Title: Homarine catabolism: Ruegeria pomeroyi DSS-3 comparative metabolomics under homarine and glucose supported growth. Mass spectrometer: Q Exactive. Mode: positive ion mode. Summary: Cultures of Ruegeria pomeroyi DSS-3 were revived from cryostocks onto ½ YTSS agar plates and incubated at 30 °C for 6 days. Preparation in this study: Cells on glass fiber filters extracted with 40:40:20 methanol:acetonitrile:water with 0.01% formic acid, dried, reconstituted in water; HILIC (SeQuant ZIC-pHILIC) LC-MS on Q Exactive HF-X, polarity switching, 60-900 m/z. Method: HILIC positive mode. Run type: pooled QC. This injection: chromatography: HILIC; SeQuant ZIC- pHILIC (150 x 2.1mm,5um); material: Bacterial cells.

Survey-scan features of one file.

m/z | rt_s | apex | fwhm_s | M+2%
143.0811 | 790 | 5.0e4 | 2 | -
124.0869 | 790 | 4.9e4 | 6 | -
144.0653 | 790 | 4.0e4 | 2 | -
131.0815 | 790 | 4.0e4 | 2 | -
112.0871 | 790 | 3.9e4 | 1 | -
100.0509 | 790 | 3.9e4 | 1 | -
128.0818 | 790 | 3.6e4 | 1 | -
145.0970 | 790 | 3.5e4 | 2 | -
122.0714 | 790 | 3.5e4 | 2 | -
126.0662 | 790 | 3.4e4 | 1 | -
110.0715 | 790 | 3.2e4 | 2 | -
192.0242 | 790 | 2.9e4 | 2 | -
146.0921 | 790 | 2.8e4 | 1 | -
158.1174 | 790 | 2.6e4 | 3 | -
138.0549 | 790 | 2.3e4 | 1 | -
356.8801 | 791 | 3.1e4 | 46 | -
300.8847 | 795 | 2.5e4 | 38 | -
138.0912 | 795 | 5.0e4 | 6 | -
144.9274 | 797 | 9.2e4 | 45 | -
138.0912 | 797 | 4.9e4 | 1 | -
400.8871 | 797 | 4.3e4 | 44 | -
140.9589 | 798 | 3.6e4 | 60 | -
107.9671 | 799 | 4.5e4 | 58 | -
138.0912 | 800 | 4.7e4 | 4 | -
105.0426 | 800 | 4.3e4 | 111 | -
62.9824 | 801 | 7.8e4 | 45 | -
197.1222 | 802 | 3.3e4 | 46 | -
202.9215 | 802 | 2.5e4 | 36 | -
162.9290 | 802 | 2.2e4 | 54 | -
78.9563 | 803 | 3.6e4 | 50 | -
138.0912 | 803 | 4.8e4 | 4 | -
218.9363 | 803 | 4.5e4 | 48 | -
278.9029 | 803 | 7.2e4 | 45 | -
234.9177 | 803 | 2.0e4 | 45 | -
168.9459 | 804 | 3.1e4 | 36 | -
123.0999 | 805 | 7.5e4 | 21 | -
141.0737 | 806 | 4.9e4 | 2 | -
161.0920 | 806 | 3.0e4 | 1 | -
181.0113 | 806 | 2.8e4 | 1 | -
73.0767 | 806 | 2.8e4 | 1 | -
203.9555 | 808 | 2.2e4 | 39 | -
73.0767 | 811 | 1.6e5 | 1 | -
98.0717 | 811 | 1.5e5 | 1 | -
117.0661 | 811 | 1.5e5 | 1 | -
117.1024 | 811 | 1.3e5 | 1 | -
115.0868 | 811 | 1.2e5 | 1 | -
87.0558 | 811 | 1.2e5 | 1 | -
102.0665 | 811 | 1.2e5 | 1 | -
113.0712 | 811 | 1.2e5 | 1 | -
127.0866 | 811 | 1.1e5 | 1 | -
99.0556 | 811 | 1.1e5 | 1 | -
129.1023 | 811 | 9.3e4 | 1 | -
153.0901 | 811 | 9.0e4 | 1 | -
90.0918 | 811 | 9.0e4 | 166 | -
99.0920 | 811 | 8.9e4 | 1 | -
76.0763 | 811 | 7.9e4 | 1 | -
143.0813 | 811 | 7.8e4 | 2 | -
140.0817 | 811 | 7.6e4 | 1 | -
113.1076 | 811 | 7.1e4 | 1 | -
123.0404 | 811 | 7.1e4 | 112 | -
131.0815 | 811 | 7.0e4 | 2 | -
124.0870 | 811 | 6.9e4 | 1 | -
89.0350 | 811 | 6.6e4 | 1 | -
100.0509 | 811 | 6.3e4 | 2 | -
128.0818 | 811 | 6.2e4 | 2 | -
80.9484 | 811 | 5.9e4 | 1 | -
112.0871 | 811 | 5.7e4 | 1 | -
126.0662 | 811 | 5.6e4 | 1 | -
109.0763 | 811 | 5.6e4 | 1 | -
114.0664 | 811 | 5.6e4 | 1 | -
122.0714 | 811 | 5.4e4 | 2 | -
102.0553 | 811 | 5.4e4 | 1 | -
129.0659 | 811 | 4.8e4 | 1 | -
144.0655 | 811 | 4.3e4 | 1 | -
119.0824 | 811 | 4.0e4 | 1 | -
103.0506 | 811 | 3.4e4 | 2 | -
92.0710 | 811 | 3.2e4 | 1 | -
192.0242 | 811 | 3.2e4 | 2 | -
127.0502 | 811 | 3.1e4 | 2 | -
132.0767 | 811 | 2.9e4 | 2 | -
150.1025 | 811 | 2.3e4 | 2 | -
156.0767 | 811 | 2.2e4 | 2 | -
155.0537 | 811 | 2.1e4 | 2 | -
413.0139 | 812 | 2.6e4 | 10 | -
469.0096 | 812 | 2.4e4 | 13 | -
217.9696 | 812 | 5.9e4 | 9 | -
138.0912 | 812 | 4.5e4 | 1 | -
447.0275 | 812 | 2.2e4 | 12 | -
157.0418 | 813 | 3.1e4 | 13 | -
391.0320 | 813 | 7.4e4 | 14 | -
130.0611 | 813 | 1.9e4 | 2 | -
69.0454 | 814 | 1.6e5 | 1 | -
130.0975 | 814 | 1.4e5 | 1 | -
73.0767 | 814 | 1.3e5 | 1 | -
89.0714 | 814 | 1.2e5 | 1 | -
102.0665 | 814 | 9.2e4 | 1 | -
76.0763 | 814 | 7.5e4 | 1 | -
157.1083 | 814 | 7.3e4 | 1 | -
153.0902 | 814 | 7.0e4 | 1 | -
100.0873 | 814 | 6.5e4 | 1 | -
116.0820 | 814 | 6.1e4 | 3 | -
131.0815 | 814 | 5.4e4 | 1 | -
86.0718 | 814 | 5.3e4 | 2 | -
171.1238 | 814 | 3.7e4 | 2 | -
71.0610 | 814 | 3.6e4 | 1 | -
155.1289 | 814 | 3.4e4 | 2 | -
128.1182 | 814 | 3.3e4 | 2 | -
155.0870 | 814 | 2.7e4 | 2 | -
98.0716 | 815 | 1.6e5 | 1 | -
117.0660 | 815 | 1.4e5 | 1 | -
147.0763 | 815 | 1.4e5 | 1 | -
144.0654 | 815 | 1.4e5 | 1 | -
95.0608 | 815 | 1.4e5 | 1 | -
115.0868 | 815 | 1.4e5 | 1 | -
117.1024 | 815 | 1.3e5 | 1 | -
127.0866 | 815 | 1.3e5 | 1 | -
113.0711 | 815 | 1.2e5 | 1 | -
140.0817 | 815 | 1.2e5 | 1 | -
109.0763 | 815 | 1.2e5 | 1 | -
130.0975 | 815 | 1.1e5 | 1 | -
129.1023 | 815 | 1.1e5 | 1 | -
113.1075 | 815 | 9.8e4 | 1 | -
99.0557 | 815 | 9.7e4 | 1 | -
142.0974 | 815 | 9.1e4 | 1 | -
124.0869 | 815 | 9.0e4 | 1 | -
114.1028 | 815 | 8.5e4 | 1 | -
99.0920 | 815 | 8.4e4 | 1 | -
122.0714 | 815 | 8.3e4 | 1 | -
157.1083 | 815 | 8.2e4 | 1 | -
126.0662 | 815 | 8.1e4 | 1 | -
131.0815 | 815 | 8.1e4 | 1 | -
143.0812 | 815 | 7.9e4 | 1 | -
154.0973 | 815 | 7.5e4 | 1 | -
112.0871 | 815 | 7.4e4 | 1 | -
136.0868 | 815 | 7.2e4 | 1 | -
128.0818 | 815 | 6.9e4 | 1 | -
145.0970 | 815 | 6.9e4 | 1 | -
111.0555 | 815 | 6.2e4 | 1 | -
125.0709 | 815 | 6.1e4 | 1 | -
100.0509 | 815 | 6.0e4 | 1 | -
114.0664 | 815 | 6.0e4 | 1 | -
100.0873 | 815 | 5.9e4 | 1 | -
129.0659 | 815 | 5.3e4 | 1 | -
110.0715 | 815 | 5.2e4 | 1 | -
158.1174 | 815 | 4.7e4 | 1 | -
146.0923 | 815 | 4.7e4 | 1 | -
89.0350 | 815 | 4.6e4 | 3 | -
168.1131 | 815 | 4.5e4 | 1 | -
158.0924 | 815 | 4.5e4 | 1 | -
156.1130 | 815 | 4.5e4 | 1 | -
170.0922 | 815 | 4.4e4 | 2 | -
127.0502 | 815 | 4.2e4 | 1 | -
102.0553 | 815 | 4.2e4 | 1 | -
162.0759 | 815 | 4.2e4 | 1 | -
156.0767 | 815 | 4.1e4 | 1 | -
150.1025 | 815 | 4.0e4 | 1 | -
155.0537 | 815 | 3.9e4 | 2 | -
138.0661 | 815 | 3.7e4 | 1 | -
172.1079 | 815 | 3.7e4 | 1 | -
169.1082 | 815 | 3.6e4 | 1 | -
133.0971 | 815 | 3.6e4 | 1 | -
138.1025 | 815 | 3.6e4 | 1 | -
168.0688 | 815 | 3.6e4 | 1 | -
144.0766 | 815 | 3.5e4 | 1 | -
119.0818 | 815 | 3.3e4 | 2 | -
268.1038 | 815 | 3.3e4 | 2 | -
152.0817 | 815 | 3.3e4 | 1 | -
160.1079 | 815 | 3.2e4 | 1 | -
98.0604 | 815 | 3.0e4 | 1 | -
157.0970 | 815 | 2.9e4 | 1 | -
140.1181 | 815 | 2.8e4 | 2 | -
153.1133 | 815 | 2.8e4 | 2 | -
192.0241 | 815 | 2.7e4 | 1 | -
139.0963 | 815 | 2.5e4 | 2 | -
125.1073 | 815 | 2.4e4 | 5 | -
159.1127 | 815 | 2.4e4 | 3 | -
159.0763 | 815 | 2.3e4 | 1 | -
139.0865 | 815 | 2.3e4 | 1 | -
202.1800 | 815 | 2.3e4 | 3 | -
108.0564 | 815 | 2.3e4 | 1 | -
138.0549 | 815 | 2.2e4 | 3 | -
170.1287 | 815 | 2.1e4 | 3 | -
115.0504 | 815 | 2.1e4 | 1 | -
132.0768 | 815 | 2.1e4 | 1 | -
153.0770 | 815 | 2.0e4 | 1 | -
131.1179 | 815 | 2.0e4 | 3 | -
133.0608 | 815 | 1.9e4 | 3 | -
277.1030 | 816 | 9.4e4 | 9 | -
272.1424 | 816 | 2.4e4 | 25 | -
299.0847 | 816 | 2.1e4 | 9 | -
305.0006 | 816 | 2.3e4 | 12 | -
225.0157 | 817 | 3.0e4 | 11 | -
147.0763 | 817 | 1.6e5 | 1 | -
103.0869 | 817 | 1.5e5 | 1 | -
84.0449 | 817 | 1.4e5 | 1 | -
181.0113 | 817 | 1.2e5 | 1 | -
126.1026 | 817 | 1.2e5 | 1 | -
98.0716 | 817 | 1.2e5 | 1 | -
117.0661 | 817 | 1.1e5 | 1 | -
69.0454 | 817 | 9.1e4 | 1 | -
89.0714 | 817 | 9.0e4 | 1 | -
130.0975 | 817 | 8.8e4 | 1 | -
117.1024 | 817 | 8.7e4 | 1 | -
113.0712 | 817 | 8.7e4 | 1 | -
124.1001 | 817 | 8.6e4 | 1 | -
115.0868 | 817 | 8.5e4 | 1 | -
85.0765 | 817 | 8.5e4 | 1 | -
140.0817 | 817 | 6.9e4 | 1 | -
127.0866 | 817 | 6.7e4 | 1 | -
129.1023 | 817 | 6.7e4 | 1 | -
144.0654 | 817 | 6.7e4 | 1 | -
142.0974 | 817 | 5.9e4 | 2 | -
80.9484 | 817 | 5.8e4 | 1 | -
99.0920 | 817 | 5.7e4 | 1 | -
76.0763 | 817 | 5.6e4 | 1 | -
102.0665 | 817 | 5.2e4 | 1 | -
73.0767 | 817 | 5.2e4 | 1 | -
122.0714 | 817 | 5.1e4 | 1 | -
128.0818 | 817 | 5.1e4 | 1 | -
126.0663 | 817 | 5.0e4 | 1 | -
143.0813 | 817 | 4.9e4 | 2 | -
109.0763 | 817 | 4.9e4 | 1 | -
114.0664 | 817 | 4.8e4 | 1 | -
153.0902 | 817 | 4.7e4 | 1 | -
145.0970 | 817 | 4.3e4 | 1 | -
102.0553 | 817 | 3.9e4 | 1 | -
110.0715 | 817 | 3.6e4 | 1 | -
100.0509 | 817 | 3.5e4 | 1 | -
146.0923 | 817 | 3.4e4 | 1 | -
169.1082 | 817 | 3.3e4 | 2 | -
119.0821 | 817 | 2.8e4 | 1 | -
156.0768 | 817 | 2.5e4 | 1 | -
103.0505 | 817 | 2.5e4 | 1 | -
127.0503 | 817 | 2.4e4 | 1 | -
283.0187 | 818 | 6.3e4 | 12 | -
278.0633 | 818 | 3.1e4 | 13 | -
98.9845 | 818 | 3.0e4 | 15 | -
127.0390 | 818 | 3.0e4 | 12 | -
360.9959 | 819 | 2.3e4 | 12 | -
164.0667 | 823 | 6.7e4 | 120 | -
138.0912 | 824 | 4.8e4 | 17 | -
508.0029 | 825 | 3.4e4 | 20 | -
111.0919 | 826 | 1.2e5 | 1 | -
97.0764 | 826 | 1.2e5 | 1 | -
141.0737 | 826 | 8.3e4 | 1 | -
126.1026 | 826 | 7.0e4 | 1 | -
103.0869 | 826 | 6.5e4 | 1 | -
98.0717 | 826 | 6.1e4 | 1 | -
117.0660 | 826 | 5.3e4 | 1 | -
161.0920 | 826 | 5.1e4 | 1 | -
109.0763 | 826 | 4.1e4 | 1 | -
117.1024 | 826 | 4.1e4 | 1 | -
115.0868 | 826 | 3.8e4 | 1 | -
181.0113 | 826 | 3.8e4 | 1 | -
127.0866 | 826 | 3.8e4 | 1 | -
140.0817 | 826 | 3.7e4 | 1 | -
129.1023 | 826 | 3.3e4 | 1 | -
144.0654 | 826 | 2.8e4 | 1 | -
99.0920 | 826 | 2.8e4 | 1 | -
124.1004 | 826 | 2.6e4 | 2 | -
122.0714 | 826 | 2.5e4 | 1 | -
126.0663 | 826 | 2.4e4 | 1 | -
180.8942 | 827 | 4.9e4 | 9 | -
180.1090 | 827 | 2.4e4 | 11 | -
340.0806 | 828 | 3.8e4 | 9 | -
158.9124 | 828 | 4.8e4 | 15 | -
240.9564 | 828 | 3.0e4 | 9 | -
284.8696 | 829 | 2.7e4 | 7 | -
183.9650 | 829 | 7.6e4 | 13 | -
278.8615 | 829 | 4.9e4 | 10 | -
382.8367 | 829 | 3.5e4 | 7 | -
340.8648 | 829 | 2.3e4 | 7 | -
102.0665 | 829 | 1.6e5 | 1 | -
115.0868 | 829 | 1.6e5 | 1 | -
73.0766 | 829 | 1.4e5 | 1 | -
141.0737 | 829 | 1.4e5 | 2 | -
113.0711 | 829 | 1.4e5 | 1 | -
76.0763 | 829 | 1.4e5 | 1 | -
99.0557 | 829 | 1.3e5 | 1 | -
99.0920 | 829 | 1.2e5 | 1 | -
127.0866 | 829 | 1.2e5 | 1 | -
129.1023 | 829 | 1.1e5 | 1 | -
84.0449 | 829 | 1.1e5 | 1 | -
89.0350 | 829 | 9.1e4 | 1 | -
140.0817 | 829 | 8.4e4 | 1 | -
119.0822 | 829 | 7.1e4 | 1 | -
124.0870 | 829 | 6.6e4 | 1 | -
112.0871 | 829 | 6.4e4 | 1 | -
126.0662 | 829 | 6.4e4 | 1 | -
91.0506 | 829 | 6.3e4 | 1 | -
100.0509 | 829 | 6.1e4 | 1 | -
114.0664 | 829 | 5.9e4 | 1 | -
103.0505 | 829 | 5.5e4 | 2 | -
113.1076 | 829 | 5.4e4 | 1 | -
129.0659 | 829 | 5.0e4 | 1 | -
125.0709 | 829 | 4.5e4 | 1 | -
102.0553 | 829 | 4.3e4 | 1 | -
92.0711 | 829 | 4.1e4 | 1 | -
153.0904 | 829 | 4.0e4 | 1 | -
88.0510 | 829 | 3.7e4 | 2 | -
132.0767 | 829 | 3.7e4 | 2 | -
84.0561 | 829 | 3.3e4 | 1 | -
85.0401 | 829 | 3.3e4 | 3 | -
125.0822 | 829 | 2.7e4 | 1 | -
157.0971 | 829 | 2.7e4 | 2 | -
109.0762 | 829 | 2.7e4 | 1 | -
133.0607 | 829 | 2.5e4 | 1 | -
130.0611 | 829 | 2.4e4 | 1 | -
127.0502 | 829 | 2.3e4 | 1 | -
115.0503 | 829 | 2.2e4 | 1 | -
162.0760 | 829 | 2.1e4 | 1 | -
159.0764 | 829 | 1.9e4 | 1 | -
257.9322 | 830 | 6.4e4 | 11 | -
220.9157 | 830 | 5.5e4 | 14 | -
240.9056 | 831 | 2.1e4 | 11 | -
372.9260 | 832 | 2.2e4 | 10 | -
80.0501 | 833 | 4.7e4 | 76 | -
215.0808 | 834 | 9.5e4 | 14 | -
136.0617 | 835 | 1.2e5 | 52 | -
100.0761 | 836 | 8.3e4 | 52 | -
89.0714 | 838 | 1.5e5 | 1 | -
85.0765 | 838 | 1.3e5 | 1 | -
76.0763 | 838 | 1.1e5 | 1 | -
147.0762 | 838 | 9.7e4 | 1 | -
102.0665 | 838 | 9.5e4 | 1 | -
73.0766 | 838 | 9.0e4 | 1 | -
161.0919 | 838 | 8.9e4 | 1 | -
99.0556 | 838 | 8.0e4 | 1 | -
89.0350 | 838 | 5.9e4 | 1 | -
119.0819 | 838 | 4.4e4 | 1 | -
141.0736 | 838 | 1.4e5 | 1 | -
117.0660 | 838 | 1.4e5 | 1 | -
98.0716 | 838 | 1.3e5 | 1 | -
117.1024 | 838 | 1.3e5 | 1 | -
115.0867 | 838 | 1.1e5 | 1 | -
113.0711 | 838 | 1.1e5 | 1 | -
127.0866 | 838 | 9.4e4 | 1 | -
84.0449 | 838 | 9.4e4 | 1 | -
129.1022 | 838 | 8.4e4 | 1 | -
99.0920 | 838 | 7.3e4 | 1 | -
109.0762 | 838 | 6.9e4 | 1 | -
124.0869 | 838 | 6.8e4 | 1 | -
140.0817 | 838 | 6.7e4 | 1 | -
181.0112 | 838 | 5.9e4 | 1 | -
112.0871 | 838 | 5.9e4 | 1 | -
113.1075 | 838 | 5.9e4 | 1 | -
145.0970 | 838 | 5.5e4 | 1 | -
126.0662 | 838 | 5.5e4 | 1 | -
124.1001 | 838 | 5.4e4 | 1 | -
128.0818 | 838 | 5.3e4 | 1 | -
122.0713 | 838 | 5.3e4 | 1 | -
114.0663 | 838 | 5.3e4 | 1 | -
125.0709 | 838 | 4.9e4 | 1 | -
100.0509 | 838 | 4.9e4 | 1 | -
129.0658 | 838 | 4.8e4 | 1 | -
143.0814 | 838 | 4.6e4 | 1 | -
144.0654 | 838 | 3.9e4 | 1 | -
103.0505 | 838 | 3.3e4 | 1 | -
127.0502 | 838 | 3.1e4 | 1 | -
110.0715 | 838 | 3.1e4 | 1 | -
138.0661 | 838 | 2.8e4 | 2 | -
85.0402 | 838 | 2.5e4 | 1 | -
150.1025 | 838 | 2.5e4 | 1 | -
157.0971 | 838 | 2.4e4 | 2 | -
84.0561 | 838 | 2.2e4 | 1 | -
98.0604 | 838 | 2.1e4 | 2 | -
170.1286 | 838 | 2.1e4 | 1 | -
156.9906 | 838 | 1.9e4 | 2 | -
277.1028 | 839 | 1.2e5 | 9 | -
674.0730 | 839 | 3.1e4 | 11 | -
259.0916 | 839 | 2.3e4 | 7 | -
186.9557 | 839 | 1.9e4 | 5 | -
671.0741 | 840 | 3.8e4 | 11 | -
191.1024 | 840 | 5.4e4 | 12 | -
669.0786 | 841 | 7.3e4 | 11 | -
128.0706 | 841 | 3.4e4 | 16 | -
307.0829 | 842 | 3.6e4 | 14 | -
670.0813 | 842 | 1.9e4 | 10 | -
250.9876 | 843 | 2.7e4 | 50 | -
711.1263 | 843 | 7.2e4 | 13 | -
177.0451 | 843 | 2.2e4 | 9 | -
103.0869 | 845 | 1.6e5 | 1 | -
97.0764 | 845 | 1.5e5 | 1 | -
111.0919 | 845 | 1.2e5 | 1 | -
85.0765 | 845 | 9.9e4 | 1 | -
89.0714 | 845 | 9.7e4 | 1 | -
126.1027 | 845 | 9.2e4 | 1 | -
117.0661 | 845 | 8.9e4 | 1 | -
117.1024 | 845 | 8.3e4 | 1 | -
73.0767 | 845 | 8.0e4 | 1 | -
113.0712 | 845 | 7.8e4 | 1 | -
98.0717 | 845 | 7.2e4 | 1 | -
115.0868 | 845 | 6.6e4 | 1 | -
102.0665 | 845 | 6.3e4 | 1 | -
141.0737 | 845 | 6.2e4 | 2 | -
129.1024 | 845 | 5.8e4 | 1 | -
99.0557 | 845 | 5.8e4 | 1 | -
127.0866 | 845 | 5.7e4 | 1 | -
99.0921 | 845 | 5.4e4 | 2 | -
76.0763 | 845 | 4.4e4 | 1 | -
